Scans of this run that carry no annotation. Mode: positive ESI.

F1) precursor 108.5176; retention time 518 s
78.999/14.9, 79.939/16.5, 88.004/50.0, 89.006/52.6, 97.008/100.0, 98.009/46.8, 105.962/6.4, 106.014/23.4

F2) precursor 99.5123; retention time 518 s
78.998/8.2, 83.995/8.1, 84.948/7.0, 87.875/9.3, 88.004/72.9, 89.001/8.6, 97.010/100.0, 97.960/7.0, 98.009/6.6

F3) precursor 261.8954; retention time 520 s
115.968/42.9, 116.974/39.3, 118.968/35.7, 122.061/47.6, 130.070/40.5, 147.951/47.6, 161.094/38.1, 165.965/34.5, 170.997/32.1, 176.116/32.1, 192.875/40.5, 193.996/36.9, 199.027/32.1, 201.108/33.3, 202.863/77.4, 205.852/29.8, 208.997/46.4, 210.883/44.1, 219.084/47.6, 219.138/31.0, 220.875/36.9, 228.900/52.4, 229.890/38.1, 232.138/48.8, 235.012/23.8, 235.899/100.0, 245.192/31.0, 249.901/41.7, 251.889/42.9, 251.912/66.7, 258.914/39.3, 261.895/71.4

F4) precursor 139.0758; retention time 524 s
80.951/8.3, 85.028/11.6, 98.060/6.6, 115.962/3.8, 116.974/43.6, 118.942/4.9, 119.938/5.0, 120.910/5.7, 121.063/4.0, 122.038/4.2, 123.078/4.0, 125.960/6.9, 126.970/17.0, 127.974/3.3, 128.998/5.4, 139.074/100.0

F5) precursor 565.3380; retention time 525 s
81.028/5.0, 98.103/5.0, 111.042/5.2, 113.054/4.9, 123.080/5.0, 137.054/4.6, 147.071/4.3, 149.044/5.9, 157.121/6.2, 174.005/4.8, 178.111/5.9, 186.123/4.3, 196.977/4.5, 198.913/4.5, 203.989/4.2, 216.887/5.5, 228.125/4.8, 249.068/5.6, 255.119/5.2, 281.301/11.1, 282.281/30.9, 283.285/10.1, 309.323/5.0, 310.311/38.0, 312.833/5.7, 327.339/7.7, 328.301/5.3, 337.138/6.0, 365.141/5.3, 402.730/4.3, 445.394/4.6, 562.349/6.9, 562.852/7.3, 563.401/5.5, 563.429/4.9, 565.337/100.0

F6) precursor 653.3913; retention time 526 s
99.082/3.6, 107.013/5.1, 115.074/3.4, 122.065/3.6, 138.054/3.6, 140.996/3.4, 150.929/2.9, 150.966/3.9, 153.194/4.0, 169.102/3.6, 180.087/4.0, 181.054/4.2, 190.903/7.4, 195.806/5.5, 214.079/3.5, 227.093/4.3, 234.833/4.7, 238.027/3.4, 246.069/4.4, 247.096/3.4, 262.139/3.6, 283.117/3.5, 295.187/3.1, 325.182/4.5, 337.106/73.7, 338.044/3.3, 338.108/21.2, 361.983/3.0, 438.701/3.2, 477.304/4.5, 496.327/3.1, 541.733/3.5, 607.387/10.0, 635.659/3.1, 651.674/3.9, 653.386/100.0

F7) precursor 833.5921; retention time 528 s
81.031/94.5, 87.045/15.5, 99.077/35.5, 115.074/31.7, 116.077/11.2, 117.090/100.0, 157.105/53.8, 175.135/41.3, 185.099/11.0, 186.124/52.5, 206.140/24.8, 215.146/37.7, 244.167/35.7, 273.187/30.5, 291.215/18.5, 371.246/22.5, 389.248/66.5, 390.261/31.7, 426.233/12.5, 429.287/22.3, 447.293/66.5, 457.241/12.0, 505.341/62.7, 506.334/22.8, 561.366/30.5, 563.389/55.5, 564.381/17.2, 621.421/33.5, 622.429/14.7, 679.460/72.0, 735.499/11.5, 737.507/66.7, 738.507/22.0, 795.529/31.2, 796.526/12.2, 830.468/15.0

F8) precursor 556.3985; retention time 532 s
81.031/48.2, 87.043/41.9, 99.079/53.9, 100.084/11.8, 101.099/10.1, 108.085/73.4, 115.075/34.6, 117.090/100.0, 118.088/11.1, 137.107/38.1, 153.090/8.1, 157.104/31.4, 157.122/21.8, 166.128/57.2, 175.134/28.1, 186.124/11.2, 195.153/21.5, 204.160/8.4, 215.145/13.3, 217.085/9.5, 224.163/9.3, 231.160/8.1, 233.174/17.8, 235.158/11.8, 244.169/12.8, 251.128/9.3, 273.192/10.1, 291.218/14.2, 295.186/7.7, 325.175/10.7, 331.210/13.4, 389.250/26.1, 447.286/34.0, 489.807/10.3, 505.329/35.2, 545.371/12.0

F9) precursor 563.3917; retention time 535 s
81.031/98.9, 108.085/30.4, 117.092/100.0, 126.007/28.2, 155.035/28.2, 155.079/45.3, 157.101/29.8, 174.075/29.3, 175.130/40.3, 186.126/82.3, 232.108/32.1, 261.132/31.5, 282.285/39.2, 302.210/29.3, 309.327/39.8, 310.315/48.6, 313.702/31.5, 327.333/39.8, 337.104/28.7, 351.234/53.0, 379.246/34.3, 386.738/30.4, 389.253/86.7, 390.253/65.7, 400.779/30.9, 409.273/40.9, 409.766/30.4, 438.290/48.6, 447.284/48.6, 458.309/33.2, 468.334/45.3, 487.836/29.3, 505.328/56.3, 560.380/33.2, 561.052/32.6, 561.380/28.2

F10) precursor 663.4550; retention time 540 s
89.061/11.1, 93.069/9.5, 108.085/23.1, 115.111/9.8, 133.029/10.1, 147.097/9.2, 150.841/13.6, 161.153/9.8, 201.159/12.0, 211.027/11.1, 215.165/9.0, 251.047/16.0, 263.039/9.0, 286.814/10.6, 318.062/11.4, 319.857/12.2, 327.080/43.2, 330.808/9.2, 365.131/16.8, 383.137/42.7, 439.206/96.5, 440.206/13.9, 441.236/10.3, 495.269/84.2, 551.335/62.2, 552.320/29.9, 558.884/9.5, 607.388/100.0, 607.445/14.1, 608.389/24.7, 609.391/16.6, 660.628/9.8, 661.376/11.4, 661.461/9.8, 661.523/11.1, 663.450/76.6

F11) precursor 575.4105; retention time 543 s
81.032/35.8, 87.043/32.4, 99.080/21.1, 108.086/55.5, 115.075/27.4, 115.965/8.4, 117.090/100.0, 125.140/7.8, 135.089/7.2, 135.968/6.0, 157.117/16.7, 166.122/7.2, 167.133/8.3, 175.134/39.2, 184.077/6.8, 186.127/13.0, 206.140/15.5, 215.143/11.4, 215.173/7.7, 227.784/6.5, 233.175/20.1, 261.109/7.5, 262.129/8.0, 272.176/6.9, 291.215/8.4, 331.200/7.7, 337.111/10.5, 389.251/6.3, 416.275/6.2, 426.315/6.0, 426.827/9.6, 429.083/6.0, 429.279/8.6, 447.292/24.6, 505.347/22.0, 563.373/15.3

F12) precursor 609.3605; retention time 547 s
75.027/4.7, 95.089/3.9, 97.067/3.5, 101.071/3.1, 111.111/3.4, 113.060/4.2, 137.056/4.7, 153.164/4.4, 158.976/3.3, 163.080/4.8, 164.117/3.4, 170.052/3.1, 217.018/4.7, 217.131/3.4, 221.045/3.1, 232.118/3.1, 240.010/3.9, 243.125/7.6, 262.112/3.1, 267.129/3.1, 269.059/3.8, 272.114/3.4, 275.146/3.2, 319.681/4.2, 330.172/4.8, 371.105/3.1, 371.357/3.4, 412.988/4.2, 420.989/3.8, 466.682/3.1, 498.236/3.1, 536.767/4.0, 563.355/3.6, 590.721/4.8, 597.227/3.7, 609.362/100.0

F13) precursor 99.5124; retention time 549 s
78.998/15.6, 88.004/21.6, 97.011/100.0, 98.004/18.7

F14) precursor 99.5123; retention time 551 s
78.908/10.0, 79.056/9.1, 88.002/30.0, 97.010/100.0

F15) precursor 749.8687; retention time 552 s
79.067/23.8, 81.029/18.7, 87.042/30.9, 99.080/42.8, 108.086/88.7, 115.075/100.0, 117.091/90.4, 118.094/23.5, 123.082/17.0, 137.107/24.9, 159.140/19.0, 166.130/22.1, 167.049/15.0, 175.135/36.3, 177.119/26.3, 186.127/33.2, 190.901/15.9, 191.185/14.5, 195.149/30.0, 195.804/15.6, 197.114/13.6, 214.133/13.3, 215.153/35.7, 215.179/13.9, 231.160/15.9, 233.182/33.2, 235.167/15.0, 244.170/22.1, 291.216/15.9, 313.204/17.6, 427.278/15.0, 447.301/22.1, 506.335/16.7, 563.365/13.9, 679.464/19.0, 738.510/18.7

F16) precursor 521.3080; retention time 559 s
84.081/4.3, 115.962/4.9, 123.040/4.4, 139.008/3.4, 147.069/3.2, 150.064/6.7, 158.094/4.5, 171.010/6.2, 176.967/4.1, 181.977/5.6, 183.045/3.4, 187.028/3.7, 213.999/4.5, 223.065/13.7, 225.039/7.2, 256.890/4.1, 261.985/3.7, 276.852/3.9, 278.052/3.9, 287.104/4.9, 299.064/10.2, 300.068/8.5, 302.078/7.9, 319.179/4.3, 330.840/3.5, 333.823/4.5, 355.127/3.9, 391.117/4.3, 409.190/3.5, 417.028/4.9, 435.753/5.3, 445.415/3.4, 518.324/5.3, 518.400/5.0, 519.353/4.0, 521.312/100.0

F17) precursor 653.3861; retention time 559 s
82.911/2.6, 109.108/3.5, 112.012/2.5, 113.059/2.6, 118.096/3.6, 121.099/2.6, 123.079/2.3, 123.118/2.5, 126.030/3.3, 127.065/2.4, 139.046/2.5, 175.116/2.5, 182.975/3.2, 185.080/2.6, 214.077/2.4, 215.157/3.1, 225.038/2.5, 237.032/3.6, 253.912/2.8, 273.133/4.3, 284.310/3.2, 287.072/2.9, 308.994/2.4, 311.147/3.5, 319.804/3.4, 337.105/69.7, 338.101/7.3, 339.114/2.4, 385.143/2.5, 389.158/2.6, 395.263/2.9, 447.317/3.5, 577.350/2.7, 583.402/2.6, 608.417/2.4, 653.389/100.0

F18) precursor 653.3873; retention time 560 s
126.029/4.5, 126.065/5.5, 132.106/4.9, 137.107/4.4, 138.062/6.4, 139.110/5.5, 173.013/4.3, 179.068/5.5, 180.000/4.4, 186.128/5.5, 197.038/4.8, 199.106/7.6, 203.097/5.6, 205.116/3.9, 207.043/4.5, 225.048/4.3, 226.041/4.4, 227.091/13.0, 239.180/4.7, 249.177/4.9, 267.049/4.0, 267.079/3.9, 271.149/3.9, 279.824/5.5, 284.982/5.8, 292.216/4.2, 329.159/3.9, 337.104/100.0, 338.108/18.1, 339.114/8.8, 366.131/5.0, 383.215/4.0, 418.357/4.0, 563.375/5.1, 581.291/8.7, 653.387/95.8

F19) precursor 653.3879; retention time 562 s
81.030/2.9, 99.081/4.0, 108.087/2.9, 115.077/4.1, 117.090/3.4, 151.855/3.0, 157.103/2.9, 175.132/4.6, 185.027/2.9, 243.085/2.9, 337.106/94.9, 338.109/21.2, 561.545/3.6, 653.388/100.0

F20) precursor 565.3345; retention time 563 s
95.049/3.1, 97.066/6.3, 119.952/2.6, 122.981/2.5, 123.040/3.3, 127.087/3.1, 135.116/3.0, 139.082/2.8, 145.048/2.5, 149.058/2.4, 153.054/4.5, 172.071/2.4, 180.994/3.5, 183.100/4.4, 194.088/4.2, 214.065/2.4, 243.125/2.8, 263.145/2.7, 265.254/3.2, 266.082/4.1, 278.048/4.2, 279.310/3.2, 281.295/10.3, 282.278/16.3, 282.996/3.7, 283.289/3.6, 309.324/6.3, 310.308/8.2, 311.329/2.7, 313.258/2.7, 328.342/4.1, 337.125/2.8, 374.174/2.6, 545.870/2.8, 562.399/5.9, 565.335/100.0

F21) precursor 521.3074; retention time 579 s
102.061/3.9, 105.031/4.6, 111.043/3.2, 113.020/4.2, 113.060/4.1, 117.023/3.8, 133.089/3.7, 138.099/3.7, 139.070/3.8, 155.065/3.2, 184.991/4.3, 190.908/3.4, 191.066/3.2, 193.006/3.0, 193.102/3.4, 203.140/3.8, 223.067/5.2, 223.165/3.4, 225.043/3.4, 240.123/3.8, 249.262/3.9, 276.853/4.3, 280.134/3.3, 297.078/3.8, 298.100/4.3, 299.066/12.8, 301.056/7.3, 310.037/3.4, 315.220/3.5, 345.156/3.2, 365.215/3.2, 385.752/3.1, 414.985/3.2, 415.030/3.6, 452.808/3.4, 521.308/100.0

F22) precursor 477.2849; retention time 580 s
86.096/8.3, 95.085/7.3, 98.069/6.7, 118.087/7.1, 121.104/8.8, 123.080/11.1, 123.119/5.2, 128.000/8.1, 137.060/7.1, 155.035/7.1, 159.029/9.4, 177.981/7.3, 182.981/6.3, 189.039/7.5, 197.107/9.6, 214.965/6.3, 228.130/7.3, 249.813/5.8, 251.039/6.3, 270.926/7.7, 271.113/7.9, 273.036/6.9, 275.868/6.5, 307.124/6.5, 330.206/5.4, 348.730/6.1, 349.891/6.3, 363.174/10.9, 409.224/6.5, 429.965/6.7, 430.918/6.5, 455.108/5.4, 475.224/6.5, 475.269/6.1, 475.405/6.1, 477.286/100.0

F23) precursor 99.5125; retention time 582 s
78.999/36.7, 83.996/12.6, 84.993/18.2, 88.005/31.1, 89.000/12.6, 93.004/12.9, 97.011/100.0, 98.007/8.4

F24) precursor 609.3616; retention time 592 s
107.084/3.1, 112.120/2.9, 118.996/3.3, 121.063/3.1, 141.090/2.7, 145.074/2.5, 160.978/3.2, 169.082/2.5, 174.069/4.1, 176.879/3.1, 195.101/2.9, 223.095/2.6, 224.137/2.7, 235.126/2.9, 239.239/3.5, 253.115/3.6, 264.269/2.8, 278.045/2.6, 289.167/2.7, 293.107/2.6, 293.186/2.9, 297.131/2.5, 300.909/2.6, 312.138/2.6, 324.298/3.1, 325.296/2.7, 423.186/3.2, 453.893/2.5, 475.232/2.9, 483.032/2.6, 487.344/2.7, 581.375/3.4, 590.616/2.9, 606.220/2.7, 607.436/3.7, 609.364/100.0

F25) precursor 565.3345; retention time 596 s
95.085/2.1, 125.101/2.0, 126.166/1.7, 153.019/1.6, 155.852/2.3, 158.152/2.2, 169.090/2.1, 182.874/1.6, 193.092/1.6, 196.936/1.6, 209.074/2.2, 216.923/1.7, 251.133/1.8, 267.121/1.8, 281.299/5.5, 282.277/8.2, 283.284/3.4, 287.145/2.0, 291.164/1.9, 299.301/2.9, 300.309/2.2, 301.311/1.7, 309.292/1.9, 310.316/8.0, 310.683/2.4, 327.345/6.2, 337.102/6.2, 337.204/1.9, 347.110/1.7, 357.196/1.8, 373.186/1.7, 394.170/1.8, 453.223/1.7, 463.366/2.0, 525.336/2.2, 565.338/100.0

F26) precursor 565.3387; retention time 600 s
80.945/8.8, 81.035/4.2, 82.952/4.5, 90.978/4.9, 121.103/5.6, 136.117/5.1, 139.039/4.3, 155.036/10.8, 158.063/4.1, 184.033/4.9, 184.893/4.2, 199.098/5.4, 219.044/5.7, 221.079/3.9, 254.978/4.2, 281.299/7.2, 282.285/18.0, 283.287/10.3, 299.309/16.5, 309.323/11.8, 310.313/39.6, 311.190/4.5, 311.318/7.5, 312.317/6.1, 327.351/5.1, 335.221/3.8, 337.074/4.5, 337.195/7.2, 438.326/6.0, 453.201/4.5, 467.305/5.1, 516.328/5.0, 524.416/7.6, 560.599/6.5, 563.267/4.9, 565.333/100.0

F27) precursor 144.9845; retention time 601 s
103.957/11.6, 121.968/100.0, 123.966/16.6, 131.964/21.5, 144.985/19.8

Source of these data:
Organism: Homo sapiens
MS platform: maXis
Recent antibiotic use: <1 week
Material: stool
Extract: ethanol extraction
Project: CMI - UVA Fecal Metabolomics 10.11.2018
Keywords: CMI, GNPS, Fecal, Metabolomics
MassIVE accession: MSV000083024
